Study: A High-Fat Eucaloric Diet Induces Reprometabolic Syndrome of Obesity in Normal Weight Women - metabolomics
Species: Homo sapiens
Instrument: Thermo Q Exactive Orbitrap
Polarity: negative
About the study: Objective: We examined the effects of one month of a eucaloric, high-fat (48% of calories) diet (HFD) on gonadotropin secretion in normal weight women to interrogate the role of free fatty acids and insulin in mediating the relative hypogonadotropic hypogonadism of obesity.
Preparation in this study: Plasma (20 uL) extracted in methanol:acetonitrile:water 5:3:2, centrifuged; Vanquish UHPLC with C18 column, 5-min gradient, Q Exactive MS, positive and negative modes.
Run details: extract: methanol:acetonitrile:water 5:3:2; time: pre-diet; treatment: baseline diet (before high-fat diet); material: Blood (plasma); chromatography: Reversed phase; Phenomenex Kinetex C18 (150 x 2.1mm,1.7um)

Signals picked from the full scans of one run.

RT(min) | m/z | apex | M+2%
2.57 | 213.097 | 1.3e5 | -
2.57 | 164.057 | 1.2e5 | -
2.57 | 211.098 | 1.1e5 | -
2.57 | 296.127 | 1.1e5 | -
2.57 | 188.082 | 1.0e5 | -
2.57 | 206.068 | 1.0e5 | -
2.57 | 108.046 | 9.5e4 | -
2.57 | 171.138 | 9.4e4 | -
2.57 | 168.077 | 8.3e4 | -
2.57 | 205.109 | 8.0e4 | -
2.57 | 212.068 | 7.9e4 | -
2.57 | 185.070 | 7.7e4 | -
2.57 | 157.086 | 9.4e4 | -
2.58 | 526.203 | 2.4e5 | -
2.58 | 290.116 | 1.1e5 | -
2.58 | 365.219 | 6.5e4 | -
2.59 | 313.239 | 8.3e4 | -
2.59 | 141.019 | 8.1e4 | -
2.59 | 149.035 | 7.1e4 | -
2.59 | 256.095 | 6.8e4 | -
2.59 | 137.891 | 6.3e4 | -
2.59 | 112.998 | 6.4e4 | -
2.59 | 143.070 | 6.2e4 | -
2.60 | 594.376 | 6.8e4 | -
2.60 | 92.013 | 5.8e4 | -
2.61 | 509.362 | 5.7e4 | -
2.61 | 469.291 | 1.9e5 | -
2.62 | 536.381 | 6.3e4 | -
2.62 | 290.116 | 9.6e4 | -
2.62 | 189.097 | 7.0e4 | -
2.62 | 135.074 | 6.7e4 | -
2.63 | 214.084 | 7.6e4 | -
2.63 | 248.080 | 7.0e4 | -
2.63 | 127.014 | 6.7e4 | -
2.64 | 273.207 | 3.1e5 | -
2.64 | 295.189 | 2.3e5 | -
2.64 | 635.475 | 2.0e5 | -
2.64 | 323.190 | 9.5e4 | -
2.64 | 309.205 | 8.5e4 | -
2.64 | 84.019 | 7.8e4 | -
2.64 | 285.111 | 6.5e4 | -
2.64 | 234.099 | 6.4e4 | -
2.64 | 228.108 | 6.2e4 | -
2.64 | 196.072 | 5.9e4 | -
2.65 | 311.296 | 1.6e5 | -
2.65 | 112.998 | 9.0e4 | -
2.65 | 481.302 | 7.6e4 | -
2.65 | 116.034 | 7.3e4 | -
2.65 | 220.084 | 7.1e4 | -
2.65 | 169.061 | 6.6e4 | -
2.65 | 125.071 | 5.6e4 | -
2.65 | 701.594 | 1.1e5 | -
2.65 | 389.331 | 7.7e4 | -
2.66 | 661.490 | 1.8e5 | -
2.66 | 141.066 | 1.0e5 | -
2.66 | 521.396 | 9.4e4 | -
2.66 | 365.219 | 9.3e4 | -
2.66 | 215.009 | 9.2e4 | -
2.66 | 101.059 | 8.4e4 | -
2.66 | 341.270 | 6.3e4 | -
2.67 | 321.205 | 3.4e5 | -
2.67 | 349.205 | 1.5e5 | -
2.67 | 184.915 | 1.2e5 | -
2.67 | 439.343 | 6.2e4 | -
2.68 | 161.913 | 1.4e5 | -
2.68 | 319.143 | 8.2e4 | -
2.69 | 239.060 | 1.8e5 | -
2.69 | 313.079 | 9.4e4 | -
2.69 | 449.295 | 7.5e4 | -
2.70 | 87.044 | 6.9e4 | -
2.70 | 332.138 | 6.6e4 | -
2.70 | 101.034 | 6.3e4 | -
2.71 | 669.299 | 7.3e4 | -
2.71 | 235.073 | 6.6e4 | -
2.71 | 87.951 | 5.5e4 | -
2.71 | 419.151 | 1.7e5 | -
2.71 | 256.095 | 8.4e4 | -
2.71 | 211.081 | 7.4e4 | -
2.72 | 329.249 | 3.7e5 | -
2.72 | 361.236 | 2.4e5 | -
2.72 | 69.808 | 2.2e5 | -
2.72 | 581.456 | 2.1e5 | -
2.72 | 379.159 | 1.7e5 | -
2.72 | 67.726 | 1.3e5 | -
2.72 | 612.386 | 6.7e4 | -
2.72 | 112.039 | 8.1e4 | -
2.72 | 891.467 | 6.6e4 | -
2.73 | 445.332 | 2.6e5 | -
2.73 | 75.007 | 8.3e4 | -
2.73 | 509.362 | 7.0e4 | -
2.73 | 674.485 | 5.8e4 | -
2.73 | 135.894 | 2.5e5 | -
2.73 | 132.899 | 1.2e5 | -
2.73 | 429.213 | 1.1e5 | -
2.73 | 536.381 | 1.1e5 | -
2.73 | 212.057 | 9.3e4 | -
2.73 | 230.068 | 8.7e4 | -
2.73 | 105.018 | 5.5e4 | -
2.74 | 87.839 | 1.1e5 | -
2.74 | 207.105 | 7.3e4 | -
2.74 | 296.127 | 6.6e4 | -
2.74 | 149.035 | 5.8e4 | -
2.74 | 579.358 | 2.3e5 | -
2.74 | 205.966 | 1.1e5 | -
2.74 | 168.077 | 1.0e5 | -
2.74 | 137.891 | 9.7e4 | -
2.74 | 189.041 | 8.8e4 | -
2.74 | 201.906 | 8.8e4 | -
2.74 | 212.068 | 7.6e4 | -
2.74 | 866.464 | 6.7e4 | -
2.75 | 116.924 | 2.9e5 | -
2.75 | 160.934 | 2.3e5 | -
2.75 | 141.019 | 8.2e4 | -
2.75 | 213.097 | 7.0e4 | -
2.75 | 189.097 | 5.6e4 | -
2.76 | 256.095 | 8.9e4 | -
2.76 | 206.068 | 8.7e4 | -
2.76 | 268.096 | 8.2e4 | -
2.76 | 235.074 | 7.8e4 | -
2.76 | 139.069 | 7.6e4 | -
2.76 | 126.066 | 7.5e4 | -
2.76 | 149.071 | 6.8e4 | -
2.76 | 117.931 | 6.4e4 | -
2.77 | 116.923 | 2.7e5 | -
2.77 | 217.854 | 1.6e5 | -
2.77 | 299.259 | 1.5e5 | -
2.77 | 256.846 | 1.4e5 | -
2.77 | 101.023 | 1.2e5 | -
2.77 | 106.010 | 1.2e5 | -
2.77 | 155.045 | 8.1e4 | -
2.77 | 101.059 | 7.7e4 | -
2.77 | 108.046 | 7.5e4 | -
2.77 | 102.008 | 7.4e4 | -
2.77 | 188.082 | 7.0e4 | -
2.77 | 214.859 | 6.9e4 | -
2.77 | 178.081 | 6.9e4 | -
2.78 | 135.074 | 7.7e4 | -
2.78 | 116.034 | 6.2e4 | -
2.79 | 571.513 | 1.3e5 | -
2.79 | 238.110 | 8.9e4 | -
2.79 | 287.223 | 8.3e4 | -
2.80 | 375.314 | 9.1e4 | -
2.80 | 891.468 | 1.2e5 | -
2.80 | 87.839 | 1.2e5 | -
2.80 | 389.289 | 1.2e5 | -
2.80 | 557.458 | 5.2e4 | -
2.81 | 273.111 | 6.3e4 | -
2.81 | 671.297 | 5.5e4 | -
2.81 | 375.319 | 1.3e5 | -
2.81 | 389.331 | 1.0e5 | -
2.82 | 597.368 | 2.9e5 | -
2.82 | 593.373 | 1.8e5 | -
2.82 | 751.548 | 1.6e5 | -
2.82 | 378.293 | 1.6e5 | -
2.82 | 87.839 | 1.3e5 | -
2.82 | 194.905 | 1.3e5 | -
2.82 | 803.564 | 1.0e5 | -
2.82 | 231.088 | 9.9e4 | -
2.82 | 84.021 | 8.2e4 | -
2.82 | 186.041 | 7.8e4 | -
2.82 | 817.581 | 7.7e4 | -
2.82 | 201.957 | 7.7e4 | -
2.82 | 126.066 | 6.8e4 | -
2.82 | 271.095 | 6.6e4 | -
2.82 | 111.038 | 6.5e4 | -
2.82 | 658.337 | 5.9e4 | -
2.83 | 415.307 | 1.1e5 | -
2.83 | 129.029 | 6.8e4 | -
2.83 | 401.291 | 7.0e4 | -
2.84 | 669.299 | 6.9e4 | -
2.84 | 874.469 | 6.4e4 | -
2.84 | 773.533 | 3.6e5 | -
2.84 | 789.528 | 3.4e5 | -
2.84 | 777.564 | 2.8e5 | -
2.84 | 611.330 | 2.1e5 | -
2.84 | 341.270 | 1.9e5 | -
2.84 | 687.579 | 1.7e5 | -
2.84 | 392.283 | 1.7e5 | -
2.84 | 701.595 | 1.1e5 | -
2.84 | 85.173 | 9.4e4 | -
2.84 | 449.295 | 8.2e4 | -
2.84 | 93.824 | 6.5e4 | -
2.84 | 455.269 | 6.1e4 | -
2.84 | 97.328 | 5.9e4 | -
2.85 | 890.465 | 1.5e5 | -
2.85 | 207.105 | 6.3e4 | -
2.85 | 169.061 | 6.5e4 | -
2.86 | 137.054 | 1.3e5 | -
2.86 | 140.939 | 1.1e5 | -
2.86 | 212.057 | 1.1e5 | -
2.86 | 102.008 | 9.8e4 | -
2.86 | 230.068 | 9.3e4 | -
2.86 | 144.019 | 9.3e4 | -
2.86 | 116.934 | 8.4e4 | -
2.86 | 108.046 | 8.1e4 | -
2.86 | 141.029 | 6.3e4 | -
2.86 | 858.526 | 9.5e4 | -
2.86 | 447.348 | 9.3e4 | -
2.86 | 141.066 | 7.5e4 | -
2.87 | 537.416 | 3.0e5 | -
